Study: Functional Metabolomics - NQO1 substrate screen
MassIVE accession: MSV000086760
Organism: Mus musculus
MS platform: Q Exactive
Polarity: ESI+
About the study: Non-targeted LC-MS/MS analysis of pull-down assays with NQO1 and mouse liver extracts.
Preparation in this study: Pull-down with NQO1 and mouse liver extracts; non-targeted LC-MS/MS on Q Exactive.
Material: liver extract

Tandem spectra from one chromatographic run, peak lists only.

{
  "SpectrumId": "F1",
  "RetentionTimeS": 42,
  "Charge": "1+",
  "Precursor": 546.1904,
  "mz_values": [76.0219, 84.0446, 116.0166, 130.0501, 131.1181, 144.0116, 162.0222, 170.0277, 179.0487, 215.0493, 233.0594, 239.1063, 245.0594, 283.0707, 291.0647, 308.0914],
  "intensity_values": [20, 3, 3, 5, 3, 4, 24, 1, 40, 1, 11, 100, 2, 1, 1, 40]
}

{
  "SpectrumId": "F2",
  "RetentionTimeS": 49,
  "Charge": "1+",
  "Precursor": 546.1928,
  "mz_values": [76.0219, 84.0445, 116.0166, 130.0502, 131.1180, 142.0325, 144.0123, 162.0223, 179.0488, 215.0493, 233.0596, 239.1064, 245.0589, 261.0877, 283.0702, 290.0804, 308.0914, 343.7640],
  "intensity_values": [18, 2, 3, 4, 2, 2, 3, 21, 34, 1, 11, 100, 2, 1, 2, 2, 38, 1]
}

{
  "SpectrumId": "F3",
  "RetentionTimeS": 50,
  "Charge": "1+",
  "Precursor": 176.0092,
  "mz_values": [56.9653, 76.9985, 79.0216, 86.0037, 97.9948, 107.0002, 116.0055, 125.0107, 134.9566, 134.9791, 135.0028, 137.0019, 146.0072, 150.9515, 159.0769],
  "intensity_values": [1, 2, 1, 3, 9, 74, 100, 5, 2, 2, 1, 10, 12, 2, 2]
}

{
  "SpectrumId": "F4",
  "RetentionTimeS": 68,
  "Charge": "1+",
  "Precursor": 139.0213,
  "mz_values": [56.9654, 61.0402, 63.9981, 67.9935, 72.9376, 76.9985, 79.0215, 80.0248, 80.9482, 86.0038, 95.0089, 97.0649, 97.9913, 97.9951, 107.0001, 113.9639, 116.0054, 125.0108],
  "intensity_values": [92, 8, 2, 1, 2, 7, 100, 2, 5, 8, 2, 2, 5, 4, 54, 5, 61, 2]
}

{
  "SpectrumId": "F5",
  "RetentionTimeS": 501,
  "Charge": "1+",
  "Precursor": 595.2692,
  "mz_values": [77.9987, 79.0217, 126.0221, 146.0184, 273.0639, 338.2570, 518.2249, 536.2350, 554.2471],
  "intensity_values": [5, 8, 43, 5, 6, 11, 7, 14, 100]
}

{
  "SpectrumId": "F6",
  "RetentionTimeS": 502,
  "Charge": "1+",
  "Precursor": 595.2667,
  "mz_values": [66.8902, 79.0216, 126.0221, 426.3017, 428.1851, 436.5245, 463.2702, 481.2820, 518.2245, 536.2338, 554.2470],
  "intensity_values": [5, 7, 45, 6, 5, 5, 8, 10, 8, 7, 100]
}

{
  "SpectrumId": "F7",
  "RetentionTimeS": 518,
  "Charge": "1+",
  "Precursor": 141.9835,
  "mz_values": [56.9652, 59.9307, 76.9987, 77.9966, 86.0039, 87.0015, 89.0082, 95.0091, 96.0065, 98.0136, 100.9569, 101.0034, 107.0189, 109.0198, 118.9676, 128.9623, 134.8750, 136.9475],
  "intensity_values": [4, 15, 18, 15, 35, 23, 19, 11, 5, 19, 41, 24, 6, 4, 100, 4, 4, 4]
}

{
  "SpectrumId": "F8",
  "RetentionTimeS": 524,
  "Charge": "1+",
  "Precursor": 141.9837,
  "mz_values": [56.9654, 59.9308, 60.0450, 64.9537, 76.9986, 77.9964, 86.0038, 87.0017, 89.0080, 95.0093, 98.0131, 100.9569, 101.0034, 118.9676, 128.9626, 141.9834],
  "intensity_values": [6, 8, 5, 3, 17, 8, 34, 12, 10, 6, 15, 23, 21, 100, 5, 9]
}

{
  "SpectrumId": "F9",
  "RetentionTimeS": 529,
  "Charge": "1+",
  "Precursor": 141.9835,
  "mz_values": [56.9651, 59.9308, 60.0449, 76.9987, 77.9965, 86.0038, 87.0016, 89.0084, 89.0129, 98.0133, 100.9570, 101.0033, 114.0919, 118.1583, 118.9676, 141.9839],
  "intensity_values": [4, 11, 3, 13, 16, 30, 14, 18, 3, 18, 30, 20, 4, 4, 100, 6]
}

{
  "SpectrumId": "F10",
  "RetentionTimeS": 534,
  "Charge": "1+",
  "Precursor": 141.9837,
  "mz_values": [56.9654, 59.9308, 67.9935, 76.9985, 77.9965, 80.9185, 86.0037, 87.0016, 89.0080, 95.0090, 96.0065, 98.0132, 100.9569, 101.0032, 118.9675, 141.9831],
  "intensity_values": [6, 13, 3, 13, 10, 3, 31, 17, 9, 8, 4, 24, 25, 19, 100, 10]
}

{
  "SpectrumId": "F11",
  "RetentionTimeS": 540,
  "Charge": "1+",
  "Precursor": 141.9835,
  "mz_values": [55.0550, 56.9653, 59.9309, 76.9986, 77.9965, 83.0608, 86.0039, 87.0016, 89.0083, 95.0089, 98.0135, 100.9569, 101.0033, 101.0106, 109.0197, 114.0919, 118.9675, 141.9838],
  "intensity_values": [3, 7, 14, 19, 14, 5, 23, 15, 7, 4, 21, 24, 22, 3, 3, 4, 100, 8]
}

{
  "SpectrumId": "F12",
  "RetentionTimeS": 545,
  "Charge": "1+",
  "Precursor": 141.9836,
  "mz_values": [59.9308, 76.9987, 77.9965, 86.0037, 87.0016, 89.0082, 96.0068, 98.0135, 100.0146, 100.9569, 101.0033, 110.0175, 118.9675, 124.8292, 128.9627, 141.9837],
  "intensity_values": [12, 18, 11, 25, 15, 9, 7, 20, 3, 21, 17, 3, 100, 4, 4, 9]
}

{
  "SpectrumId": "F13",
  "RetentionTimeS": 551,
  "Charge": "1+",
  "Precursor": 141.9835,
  "mz_values": [55.0549, 56.9654, 59.9308, 76.9986, 77.9965, 79.0216, 86.0038, 87.0018, 89.0079, 95.0091, 96.0811, 98.0136, 100.9570, 101.0036, 101.0096, 107.0186, 118.9675, 141.9838],
  "intensity_values": [4, 5, 14, 14, 6, 4, 36, 21, 9, 7, 4, 32, 22, 22, 4, 5, 100, 6]
}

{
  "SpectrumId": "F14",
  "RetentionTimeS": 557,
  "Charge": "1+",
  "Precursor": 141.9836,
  "mz_values": [56.9653, 59.9308, 76.9987, 77.9965, 79.0216, 82.0140, 86.0038, 87.0017, 95.0092, 96.0806, 98.0131, 100.9569, 101.0034, 107.0184, 109.0198, 110.0176, 118.9676, 141.9837],
  "intensity_values": [6, 11, 11, 5, 3, 3, 30, 13, 5, 3, 14, 24, 18, 3, 4, 4, 100, 4]
}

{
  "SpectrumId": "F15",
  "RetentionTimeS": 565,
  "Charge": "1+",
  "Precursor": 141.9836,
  "mz_values": [59.9309, 65.0259, 76.9986, 77.9969, 86.0038, 87.0020, 89.0083, 95.0092, 98.0135, 100.9570, 101.0034, 106.0136, 109.0199, 110.0182, 114.0916, 118.9675, 128.9633, 141.9839],
  "intensity_values": [14, 2, 21, 7, 20, 11, 7, 5, 14, 27, 14, 2, 5, 4, 4, 100, 4, 7]
}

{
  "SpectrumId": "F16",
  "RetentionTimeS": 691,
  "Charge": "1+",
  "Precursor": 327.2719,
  "mz_values": [69.0704, 71.0862, 77.0057, 81.0704, 89.0598, 90.9770, 95.0161, 95.0854, 97.1015, 111.1166, 118.0320, 124.9826, 125.1323, 138.9082, 147.0837, 270.2377, 309.2613, 327.2722],
  "intensity_values": [3, 2, 47, 2, 3, 2, 100, 2, 5, 2, 11, 2, 2, 2, 2, 2, 3, 43]
}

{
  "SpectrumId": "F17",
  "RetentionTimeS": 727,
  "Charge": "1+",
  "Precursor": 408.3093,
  "mz_values": [58.0181, 81.0188, 94.0266, 95.0346, 96.8712, 106.1090, 112.0620, 122.0580, 150.0896, 155.9187, 164.1050, 178.1204, 192.1355, 206.1515, 221.1763, 236.1625, 250.1777, 266.1726],
  "intensity_values": [5, 100, 25, 7, 7, 6, 6, 10, 15, 6, 13, 15, 16, 13, 32, 16, 85, 19]
}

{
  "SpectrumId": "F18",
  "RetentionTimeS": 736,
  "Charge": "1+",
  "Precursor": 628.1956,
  "mz_values": [73.0472, 91.0575, 114.0739, 149.0450, 167.0560, 223.0639, 225.0431, 227.0233, 268.9793, 281.0514, 285.0102, 297.0836, 299.0625, 341.0201, 355.0706, 359.0283, 371.1021, 373.0818],
  "intensity_values": [57, 49, 4, 10, 7, 52, 25, 6, 8, 13, 47, 8, 34, 5, 100, 14, 36, 4]
}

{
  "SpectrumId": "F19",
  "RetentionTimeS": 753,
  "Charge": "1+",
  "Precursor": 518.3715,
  "mz_values": [55.0185, 57.0704, 88.9512, 89.0059, 91.0014, 115.0216, 117.0169, 118.0211, 145.0119, 146.0155, 159.9851, 249.0680, 305.1301, 361.1928, 417.2565, 438.3472, 473.3184, 514.5754],
  "intensity_values": [20, 5, 4, 4, 9, 4, 9, 4, 19, 4, 4, 9, 29, 100, 42, 4, 32, 5]
}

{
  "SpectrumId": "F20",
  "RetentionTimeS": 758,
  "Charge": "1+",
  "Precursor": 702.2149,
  "mz_values": [73.0472, 90.9769, 91.0575, 149.0452, 158.9644, 167.0560, 223.0639, 225.0432, 226.9518, 268.9787, 281.0510, 285.0100, 297.0828, 299.0621, 355.0704, 359.0296, 371.1013, 429.0898],
  "intensity_values": [84, 13, 67, 24, 14, 22, 58, 35, 27, 10, 15, 62, 15, 76, 100, 47, 33, 29]
}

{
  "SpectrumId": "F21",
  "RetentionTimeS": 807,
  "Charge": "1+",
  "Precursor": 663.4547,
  "mz_values": [57.0704, 90.9769, 101.1403, 308.7303, 327.0803, 383.1429, 439.2042, 495.2656, 535.3938, 551.3293, 607.3911, 644.4539],
  "intensity_values": [40, 8, 6, 7, 36, 65, 76, 100, 7, 30, 24, 7]
}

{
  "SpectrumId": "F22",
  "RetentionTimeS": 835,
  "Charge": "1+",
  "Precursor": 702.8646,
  "mz_values": [90.9768, 91.8850, 158.9642, 226.9519, 260.1600, 294.9407, 362.9258, 430.9139],
  "intensity_values": [47, 2, 63, 100, 2, 3, 10, 2]
}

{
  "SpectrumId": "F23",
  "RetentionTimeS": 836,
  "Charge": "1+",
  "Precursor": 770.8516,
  "mz_values": [90.9768, 158.9644, 226.9518, 294.9378, 333.0449, 362.9269, 430.9153, 499.7801],
  "intensity_values": [54, 52, 100, 3, 2, 12, 5, 2]
}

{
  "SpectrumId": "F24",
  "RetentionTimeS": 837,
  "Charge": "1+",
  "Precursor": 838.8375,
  "mz_values": [90.9769, 143.1732, 158.9644, 200.0781, 226.9519, 294.9388, 362.9268, 430.9171],
  "intensity_values": [31, 2, 50, 2, 100, 4, 15, 9]
}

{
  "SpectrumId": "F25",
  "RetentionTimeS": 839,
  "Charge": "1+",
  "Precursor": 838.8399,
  "mz_values": [68.0880, 90.9768, 119.0919, 158.9643, 184.1126, 226.9518, 264.2710, 294.9402, 362.9271, 362.9682, 430.9134, 496.1985],
  "intensity_values": [1, 38, 1, 50, 1, 100, 1, 3, 15, 2, 8, 1]
}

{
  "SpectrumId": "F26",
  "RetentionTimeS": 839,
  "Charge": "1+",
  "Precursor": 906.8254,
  "mz_values": [60.0390, 74.0080, 90.9768, 150.0122, 158.9644, 226.9519, 271.0127, 294.9394, 362.9274, 373.6928, 430.9158, 443.1617, 549.4855, 687.8318],
  "intensity_values": [2, 2, 34, 3, 47, 100, 2, 3, 10, 3, 4, 3, 3, 3]
}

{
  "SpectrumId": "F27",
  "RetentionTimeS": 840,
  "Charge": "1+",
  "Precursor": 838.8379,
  "mz_values": [68.0111, 79.0130, 90.9768, 158.9645, 226.9517, 361.2173, 362.9272, 417.0212, 514.4432],
  "intensity_values": [5, 5, 38, 48, 100, 6, 11, 6, 6]
}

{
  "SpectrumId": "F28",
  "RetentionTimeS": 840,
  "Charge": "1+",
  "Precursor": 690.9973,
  "mz_values": [177.1920, 283.0702, 351.0585, 419.0459],
  "intensity_values": [3, 100, 10, 11]
}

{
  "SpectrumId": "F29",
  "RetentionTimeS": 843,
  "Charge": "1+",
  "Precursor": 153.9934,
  "mz_values": [71.9406, 79.9967, 80.9955, 89.0021, 90.0008, 92.0059, 98.0073, 99.0061, 101.0111, 112.0180, 112.9668, 113.0167, 117.9595, 118.9599, 119.9572, 135.9701, 137.9677, 142.9731],
  "intensity_values": [21, 5, 9, 31, 59, 20, 5, 11, 100, 12, 38, 30, 13, 4, 18, 7, 10, 7]
}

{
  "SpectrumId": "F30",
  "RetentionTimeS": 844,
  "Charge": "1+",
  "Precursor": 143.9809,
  "mz_values": [56.9653, 61.0078, 61.9283, 70.0130, 71.0108, 79.0182, 80.0161, 82.0227, 88.0234, 89.0213, 91.0280, 100.0333, 102.0341, 102.9544, 116.9721, 120.9651, 130.9608, 143.9810],
  "intensity_values": [13, 8, 4, 63, 4, 100, 7, 7, 23, 1, 16, 3, 2, 7, 1, 27, 1, 3]
}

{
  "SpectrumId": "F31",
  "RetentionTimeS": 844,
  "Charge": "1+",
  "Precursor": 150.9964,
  "mz_values": [68.9431, 77.9990, 78.0137, 82.0141, 87.0042, 89.0084, 96.0094, 98.0137, 100.0245, 105.0034, 110.0089, 110.0203, 112.9669, 113.9638, 118.9675, 128.0194, 131.9744, 141.9835],
  "intensity_values": [7, 40, 12, 11, 100, 35, 5, 72, 18, 6, 20, 21, 48, 77, 6, 48, 15, 8]
}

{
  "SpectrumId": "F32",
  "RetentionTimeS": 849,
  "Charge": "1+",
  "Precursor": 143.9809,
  "mz_values": [56.9653, 61.0078, 70.0130, 71.0109, 79.0182, 80.0161, 80.0212, 82.0227, 84.9599, 88.0233, 89.0212, 91.0280, 100.0333, 102.0340, 102.9544, 120.9650],
  "intensity_values": [13, 12, 80, 6, 100, 6, 1, 8, 2, 15, 1, 14, 2, 2, 1, 5]
}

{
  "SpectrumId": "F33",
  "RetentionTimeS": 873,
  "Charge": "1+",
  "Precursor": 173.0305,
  "mz_values": [80.9928, 86.0967, 90.9035, 98.9843, 99.0034, 104.0088, 113.9639, 122.0194, 130.9666, 131.9300, 131.9657, 132.0038, 145.0354, 148.9770, 149.9406, 149.9807, 150.0145, 173.0305],
  "intensity_values": [3, 1, 4, 3, 8, 5, 7, 57, 3, 9, 2, 54, 3, 2, 6, 3, 100, 4]
}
